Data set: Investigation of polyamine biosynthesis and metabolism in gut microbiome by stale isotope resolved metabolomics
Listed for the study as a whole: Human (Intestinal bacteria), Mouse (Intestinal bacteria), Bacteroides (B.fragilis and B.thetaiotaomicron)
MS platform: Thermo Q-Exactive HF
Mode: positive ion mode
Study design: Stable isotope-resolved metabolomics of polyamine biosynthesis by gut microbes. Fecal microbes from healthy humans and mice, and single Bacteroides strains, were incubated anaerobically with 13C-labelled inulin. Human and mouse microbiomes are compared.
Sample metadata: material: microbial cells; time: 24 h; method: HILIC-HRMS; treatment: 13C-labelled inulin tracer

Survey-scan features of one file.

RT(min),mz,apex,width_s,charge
1.90,519.405,6.0e5,13,-
1.90,491.373,5.6e5,15,1
1.90,223.169,5.4e5,14,1
1.90,251.200,5.4e5,14,-
1.90,526.410,4.9e5,11,1
1.90,416.217,4.5e5,8,-
1.90,277.216,4.1e5,17,-
1.90,316.285,3.8e5,10,1
1.90,509.384,3.4e5,12,1
1.90,552.426,3.3e5,11,1
1.90,325.201,3.2e5,7,-
1.90,535.400,3.1e5,13,-
1.90,469.292,3.1e5,14,-
1.90,517.389,3.0e5,14,-
1.90,493.389,2.8e5,10,1
1.90,265.253,2.6e5,10,-
1.90,463.342,2.6e5,13,1
1.90,495.308,2.5e5,15,-
1.90,555.444,2.5e5,12,-
1.90,480.368,2.4e5,12,1
1.90,465.358,2.4e5,13,1
1.90,500.395,2.2e5,4,-
1.90,501.395,2.1e5,12,-
1.90,528.427,2.1e5,10,-
1.90,511.400,2.1e5,13,-
1.90,473.362,2.0e5,12,-
1.90,343.199,5.6e5,14,-
1.90,508.400,3.8e5,14,1
1.90,585.271,2.1e5,13,1
1.93,315.706,2.3e5,15,-
1.96,344.207,1.5e6,7,-
1.96,328.212,1.4e6,7,1
1.96,293.692,1.3e6,13,2
1.96,384.772,1.1e6,10,2
1.96,392.254,8.8e5,8,-
1.96,305.170,7.8e5,6,1
1.96,239.128,7.4e5,6,1
1.96,271.227,7.1e5,8,1
1.96,295.190,6.9e5,7,-
1.96,246.152,5.8e5,6,1
1.96,457.338,5.0e5,9,1
1.96,297.242,4.7e5,13,-
1.96,295.227,4.5e5,13,-
1.96,443.323,4.1e5,9,1
1.96,359.273,3.9e5,7,-
1.96,461.257,3.7e5,12,-
1.96,288.144,3.7e5,5,-
1.96,336.157,3.6e5,6,-
1.96,309.169,3.5e5,8,-
1.96,445.244,2.9e5,2,2
1.96,267.195,2.6e5,9,-
1.96,269.211,2.6e5,8,-
1.96,412.146,2.5e5,9,-
1.96,265.180,2.4e5,6,-
1.96,325.237,2.3e5,8,-
1.96,288.290,2.1e5,10,-
1.96,322.212,2.1e5,8,-
1.97,136.022,1.8e6,33,-
1.97,550.792,6.8e5,7,2
1.97,315.204,6.3e5,15,-
1.97,371.101,4.6e5,2,-
1.97,153.127,4.3e5,19,-
1.97,288.180,3.4e5,7,-
1.97,313.237,2.4e5,9,-
1.97,330.191,2.9e5,11,-
1.98,463.291,2.1e5,7,-
1.98,393.258,2.0e5,7,-
2.00,102.132,2.2e5,6,-
2.01,430.243,2.1e6,11,1
2.01,358.270,2.0e6,7,-
2.01,460.254,1.5e6,11,-
2.01,378.238,8.2e5,7,1
2.01,552.375,7.8e5,9,1
2.01,446.238,6.8e5,8,-
2.01,429.307,3.8e5,6,-
2.01,449.276,3.5e5,7,-
2.01,406.295,3.0e5,7,-
2.01,300.216,3.0e5,6,-
2.01,441.307,2.7e5,7,-
2.01,345.221,2.3e5,6,-
2.01,410.210,2.1e5,7,-
2.01,790.412,2.1e5,7,1
2.01,99.081,2.0e5,6,-
2.01,524.344,3.4e5,7,-
2.02,478.298,3.8e5,6,-
2.04,326.705,2.7e6,5,2
2.04,73.066,2.1e6,6,-
2.04,391.284,1.5e6,7,1
2.04,297.082,9.9e5,7,-
2.04,562.821,9.6e5,7,2
2.04,331.205,7.2e5,7,1
2.04,195.138,6.3e5,6,-
2.04,408.311,6.2e5,5,1
2.04,415.291,5.6e5,6,1
2.04,224.063,5.5e5,6,-
2.04,271.178,4.9e5,6,2
2.04,159.065,4.8e5,8,-
2.04,445.302,3.4e5,6,-
2.04,360.238,3.2e5,7,-
2.04,199.180,3.0e5,7,-
2.04,308.134,2.8e5,7,-
2.04,399.310,2.6e5,5,-
2.04,215.164,2.6e5,5,-
2.04,330.227,2.4e5,8,-
2.04,115.076,2.1e5,5,-
2.04,218.121,2.1e5,4,-
2.04,689.434,1.5e6,7,1
2.04,502.316,5.6e5,5,1
2.04,427.291,4.8e5,6,1
2.04,505.302,4.2e5,5,1
2.04,752.921,3.4e5,5,2
2.04,462.212,3.0e5,4,-
2.04,434.347,2.9e5,5,1
2.04,602.264,2.6e5,3,-
2.04,440.277,2.5e5,5,1
2.04,472.313,2.4e5,4,-
2.04,454.293,2.3e5,5,-
2.05,415.211,2.0e6,5,-
2.05,376.224,1.8e6,5,1
2.05,476.307,1.7e6,4,1
2.05,520.333,1.2e6,4,1
2.05,362.210,9.9e5,5,-
2.05,599.391,7.7e5,8,1
2.05,564.359,6.5e5,5,1
2.05,204.105,6.3e5,5,-
2.05,510.329,5.4e5,4,-
2.05,473.276,5.3e5,3,1
2.05,805.391,5.1e5,3,1
2.05,360.202,4.9e5,3,-
2.05,595.349,4.6e5,5,1
2.05,540.309,3.6e5,5,2
2.05,505.212,3.2e5,3,-
2.05,477.220,2.9e5,4,-
2.05,410.327,2.6e5,4,-
2.05,608.384,2.4e5,6,-
2.05,431.287,2.4e5,4,-
2.05,597.364,2.1e5,5,-
2.05,627.317,2.0e5,3,-
2.06,330.238,1.2e6,4,1
2.06,491.286,1.2e6,5,1
2.06,313.155,5.9e5,4,1
2.06,346.222,4.7e5,5,-
2.06,485.358,4.5e5,4,1
2.06,401.276,3.6e5,4,-
2.06,408.249,2.9e5,4,-
2.06,419.232,2.7e5,5,-
2.07,432.280,1.7e6,7,1
2.07,439.291,1.0e6,5,1
2.09,530.297,1.5e6,6,1
2.09,576.351,9.5e5,6,1
2.09,342.239,6.0e5,7,-
2.09,444.281,4.9e5,6,-
2.09,526.262,4.7e5,5,-
2.09,399.260,3.0e5,6,-
2.10,388.254,1.7e6,7,-
2.10,316.223,1.6e6,7,1
2.10,562.290,6.1e5,6,1
2.10,334.179,4.7e5,6,1
2.10,440.250,2.9e5,5,-
2.10,368.229,2.8e5,4,-
2.10,509.255,2.5e5,6,-
2.10,303.211,2.4e5,6,-
2.11,86.097,4.8e5,3,-
2.11,359.229,1.5e6,5,1
2.11,345.213,1.3e6,6,-
2.11,674.350,1.1e6,7,1
2.11,751.365,5.3e5,7,1
2.11,386.249,4.9e5,6,-
2.11,360.212,3.5e5,5,-
2.11,336.192,3.5e5,6,-
2.11,382.245,3.3e5,4,-
2.11,345.230,2.5e5,4,-
2.11,332.202,2.3e5,4,-
2.11,312.167,2.3e5,6,-
2.12,397.219,1.1e6,5,-
2.12,508.252,9.5e5,6,-
2.12,373.244,8.8e5,6,1
2.12,758.408,7.1e5,7,1
2.12,444.245,6.9e5,6,-
2.12,461.243,4.6e5,7,-
2.12,346.233,4.5e5,7,-
2.12,402.212,4.4e5,7,1
2.12,375.223,4.2e5,7,-
2.12,553.334,4.1e5,7,1
2.12,748.369,4.0e5,5,-
2.12,402.234,4.0e5,5,-
2.12,340.198,3.9e5,5,-
2.12,332.181,3.6e5,7,-
2.12,730.358,3.5e5,5,1
2.12,387.224,3.4e5,6,-
2.12,322.176,3.3e5,4,-
2.12,346.197,3.3e5,5,-
2.12,470.297,3.2e5,7,-
2.12,659.339,3.1e5,6,-
2.12,414.234,3.1e5,5,-
2.12,603.312,2.9e5,6,-
2.12,679.352,2.8e5,6,-
2.12,485.308,2.6e5,5,-
2.12,515.318,2.4e5,7,-
2.12,560.292,2.3e5,5,-
